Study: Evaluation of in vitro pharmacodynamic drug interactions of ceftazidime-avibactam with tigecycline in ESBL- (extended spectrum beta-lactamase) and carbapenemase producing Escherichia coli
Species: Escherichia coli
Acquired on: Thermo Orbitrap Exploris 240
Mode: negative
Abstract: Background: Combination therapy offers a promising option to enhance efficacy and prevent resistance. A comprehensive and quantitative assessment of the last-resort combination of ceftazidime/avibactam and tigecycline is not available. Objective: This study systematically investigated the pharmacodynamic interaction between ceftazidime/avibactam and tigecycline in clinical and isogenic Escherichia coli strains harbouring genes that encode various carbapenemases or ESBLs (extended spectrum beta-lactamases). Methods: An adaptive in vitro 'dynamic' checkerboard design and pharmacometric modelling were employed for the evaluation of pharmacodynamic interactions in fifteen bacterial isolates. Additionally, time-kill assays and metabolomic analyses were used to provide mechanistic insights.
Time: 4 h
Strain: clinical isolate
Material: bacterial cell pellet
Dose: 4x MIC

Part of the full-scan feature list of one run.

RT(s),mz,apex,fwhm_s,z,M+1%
1148,66.0099,1.9e5,3,-,-
1148,107.0253,1.3e5,13,-,-
1148,144.0570,1.3e5,10,-,-
1149,116.9288,6.9e5,10,-,-
1149,141.0172,6.5e5,11,-,-
1150,94.9808,3.9e5,40,-,-
1151,61.0182,2.0e6,10,-,-
1151,73.0296,7.3e5,24,-,-
1151,186.0789,3.7e5,13,-,-
1151,66.0099,3.7e5,3,-,-
1151,157.0523,3.6e5,14,-,-
1151,90.0099,3.5e5,3,-,-
1151,131.0366,2.8e5,3,-,-
1151,159.0680,2.8e5,14,-,-
1151,198.0788,2.3e5,8,1,8
1151,173.0836,2.1e5,4,-,-
1151,213.0898,2.0e5,9,-,-
1151,172.0632,1.9e5,8,-,-
1151,225.0898,1.8e5,10,-,-
1151,183.0680,1.6e5,4,-,-
1151,116.0256,1.6e5,3,-,-
1151,210.0789,1.4e5,8,-,-
1151,108.0205,1.4e5,3,-,-
1151,184.0632,1.4e5,4,-,-
1151,185.0837,1.3e5,9,-,-
1151,216.0894,1.3e5,7,-,-
1151,161.0836,1.2e5,4,-,-
1151,237.0898,1.1e5,9,-,-
1151,239.1054,1.0e5,3,-,-
1151,93.0096,1.0e5,3,-,-
1151,212.0945,1.0e5,14,-,-
1151,211.0741,9.9e4,3,-,-
1151,196.0632,9.8e4,4,-,-
1151,173.0472,9.7e4,9,-,-
1151,156.0570,9.3e4,3,-,-
1151,188.0945,9.0e4,7,-,-
1151,117.0208,8.6e4,6,-,-
1151,214.0738,8.5e4,10,-,-
1151,161.0473,8.3e4,4,-,-
1151,170.0475,8.1e4,3,-,-
1152,61.0181,2.0e6,3,-,-
1152,155.0020,8.6e5,8,-,-
1153,61.0184,1.9e6,3,-,-
1154,85.0296,2.0e5,29,-,-
1155,171.8321,1.3e5,24,-,-
1157,145.0522,5.5e5,2,-,-
1157,107.0446,4.0e5,2,-,-
1157,131.0366,2.6e5,2,-,-
1157,160.0520,8.4e4,3,-,-
1157,121.0410,8.3e4,2,-,-
1158,171.0680,6.1e5,2,-,-
1158,186.0789,4.0e5,2,-,-
1158,157.0523,3.9e5,3,-,-
1158,159.0680,3.1e5,2,-,-
1158,198.0788,2.6e5,2,-,-
1158,172.0632,2.3e5,2,-,-
1158,225.0898,2.2e5,2,-,-
1158,213.0898,2.1e5,2,-,-
1158,173.0836,1.9e5,2,-,-
1158,183.0680,1.7e5,2,-,-
1158,210.0789,1.7e5,2,-,-
1158,185.0837,1.7e5,2,-,-
1158,200.0945,1.7e5,2,-,-
1158,189.0785,1.6e5,2,-,-
1158,212.0945,1.6e5,2,-,-
1158,190.0738,1.5e5,2,-,-
1158,237.0898,1.5e5,2,-,-
1158,184.0632,1.3e5,3,-,-
1158,161.0836,1.2e5,2,-,-
1158,216.0894,1.2e5,2,-,-
1158,169.0523,1.1e5,2,-,-
1158,196.0632,9.7e4,2,-,-
1158,173.0472,9.6e4,3,-,-
1158,211.0741,9.2e4,2,-,-
1158,188.0945,8.9e4,4,-,-
1158,156.0570,8.6e4,2,-,-
1158,239.1055,8.3e4,3,-,-
1158,252.1007,7.9e4,2,-,-
1158,158.0475,7.5e4,3,-,-
1158,73.0296,7.4e5,5,-,-
1158,141.0172,6.5e5,9,-,-
1159,61.0182,2.1e6,8,-,-
1159,108.0205,1.1e5,5,-,-
1160,83.0252,1.8e6,7,-,-
1160,119.0172,3.5e5,51,-,-
1161,66.0099,3.7e5,4,-,-
1161,85.0296,2.2e5,6,-,-
1161,90.0099,1.9e5,4,-,-
1161,104.0256,9.5e4,4,-,-
1161,93.0096,9.2e4,4,-,-
1161,117.0209,7.5e4,6,-,-
1162,109.0409,9.9e5,3,-,-
1162,107.0365,8.2e5,4,-,-
1162,145.0522,6.1e5,4,-,-
1162,132.0570,5.4e5,4,-,-
1162,130.0413,4.1e5,4,-,-
1162,133.0522,3.0e5,4,-,-
1162,131.0366,2.9e5,4,-,-
1162,116.0256,1.5e5,4,-,-
1162,149.0472,1.1e5,4,-,-
1162,81.0459,9.7e4,5,-,-
1164,61.0182,2.0e6,9,-,-
1165,213.0898,2.0e5,6,-,-
1165,184.0632,1.4e5,8,-,-
1165,187.0629,1.2e5,11,-,-
1165,239.1054,1.1e5,6,-,-
1165,228.0894,9.7e4,5,-,-
1165,214.0738,8.9e4,6,-,-
1165,201.0785,7.5e4,7,-,-
1166,133.0522,2.9e5,4,-,-
1166,83.0252,2.2e6,3,-,-
1166,109.0409,9.4e5,4,-,-
1166,141.0172,5.9e5,4,-,-
1166,145.0523,5.3e5,4,-,-
1166,118.0413,3.1e5,4,-,-
1166,66.0099,2.6e5,3,-,-
1166,131.0366,2.5e5,4,-,-
1166,90.0099,1.5e5,3,-,-
1166,134.0726,1.2e5,4,-,-
1169,171.8321,1.4e5,7,-,-
1170,61.0182,2.0e6,3,-,-
1170,155.0020,8.9e5,4,-,-
1171,65.0146,2.0e6,6,-,-
1171,83.0252,1.6e6,2,-,-
1171,61.0182,2.1e6,3,-,-
1173,91.0303,1.2e6,4,-,-
1173,107.0365,1.1e6,2,-,-
1173,145.0522,8.7e5,2,-,-
1173,132.0570,7.7e5,2,-,-
1173,124.0518,6.9e5,9,-,-
1173,130.0413,6.0e5,2,1,10
1173,131.0366,5.1e5,2,1,5
1173,66.0099,4.7e5,2,-,-
1173,118.0413,4.7e5,2,-,-
1173,157.0523,4.1e5,9,-,-
1173,159.0679,4.0e5,6,-,-
1173,148.0519,3.5e5,6,-,-
1173,90.0099,3.5e5,2,-,-
1173,105.0460,3.0e5,8,-,-
1173,107.0253,2.3e5,4,-,-
1173,116.0256,2.3e5,2,-,-
1173,144.0570,2.1e5,2,-,-
1173,104.0257,2.0e5,2,-,-
1173,225.0898,1.3e5,6,-,-
1173,117.0208,1.2e5,4,-,-
1173,125.0359,9.7e4,2,-,-
1173,137.0359,9.3e4,9,-,-
1173,161.0472,8.9e4,12,-,-
1173,158.0475,8.6e4,2,-,-
1173,110.0443,8.1e4,4,-,-
1173,89.0147,8.1e4,3,-,-
1173,212.0945,1.1e5,6,-,-
1175,171.8321,1.3e5,5,-,-
1178,61.0182,2.1e6,5,-,-
1178,155.0020,8.7e5,8,-,-
1178,141.0172,6.0e5,3,-,-
1180,73.0296,8.7e5,14,-,-
1181,61.0184,2.0e6,2,-,-
1181,65.0146,1.5e6,3,-,-
1181,83.0252,1.4e6,7,-,-
1181,141.0172,5.8e5,2,-,-
1181,171.8322,1.5e5,11,-,-
1184,65.0146,1.4e6,2,-,-
1185,61.0183,2.0e6,4,-,-
1186,61.0182,2.0e6,6,-,-
1189,83.0252,1.7e6,2,-,-
1189,109.0409,1.0e6,6,-,-
1189,157.0523,4.3e5,6,-,-
1189,185.0837,1.7e5,3,-,-
1189,237.0898,1.2e5,2,-,-
1189,196.0632,1.2e5,5,-,-
1189,117.0209,8.6e4,4,-,-
1189,182.0477,7.5e4,8,-,-
1190,131.0366,3.7e5,5,-,-
1190,116.0257,1.8e5,5,-,-
1190,93.0096,8.6e4,5,-,-
1190,90.0099,2.4e5,4,-,-
1191,155.0020,8.7e5,14,-,-
1191,124.0519,5.7e5,3,-,-
1191,66.0099,3.5e5,5,-,-
1195,61.0182,2.1e6,8,-,-
1196,106.0426,2.5e5,4,-,-
1196,90.0099,2.5e5,4,-,-
1196,117.0208,9.5e4,4,-,-
1196,106.0441,7.9e4,4,-,-
1196,186.0788,4.8e5,4,-,-
1196,213.0897,2.3e5,4,-,-
1196,183.0679,1.6e5,4,-,-
1196,169.0523,1.0e5,4,-,-
1197,145.0522,1.3e6,3,1,8
1197,132.0569,1.0e6,4,1,8
1197,130.0413,8.3e5,4,-,-
1197,133.0522,6.2e5,4,-,-
1197,105.0460,5.6e5,4,-,-
1197,148.0519,4.6e5,4,-,-
1197,97.0409,4.3e5,5,-,-
1197,66.0098,4.0e5,4,-,-
1197,147.0679,3.7e5,4,-,-
1197,146.0726,2.3e5,4,-,-
1197,104.0256,2.3e5,4,-,-
1197,160.0631,1.3e5,3,-,-
1197,158.0475,1.3e5,3,-,-
1197,142.0413,1.0e5,5,-,-
1197,143.0366,9.2e4,4,-,-
1197,106.0565,9.2e4,6,-,-
1197,155.0366,8.9e4,4,-,-
1197,119.0616,8.7e4,5,-,-
1197,89.0146,8.6e4,6,-,-
1197,106.0389,8.3e4,11,-,-
1197,80.0255,7.9e4,6,-,-
1198,141.0172,6.6e5,6,-,-
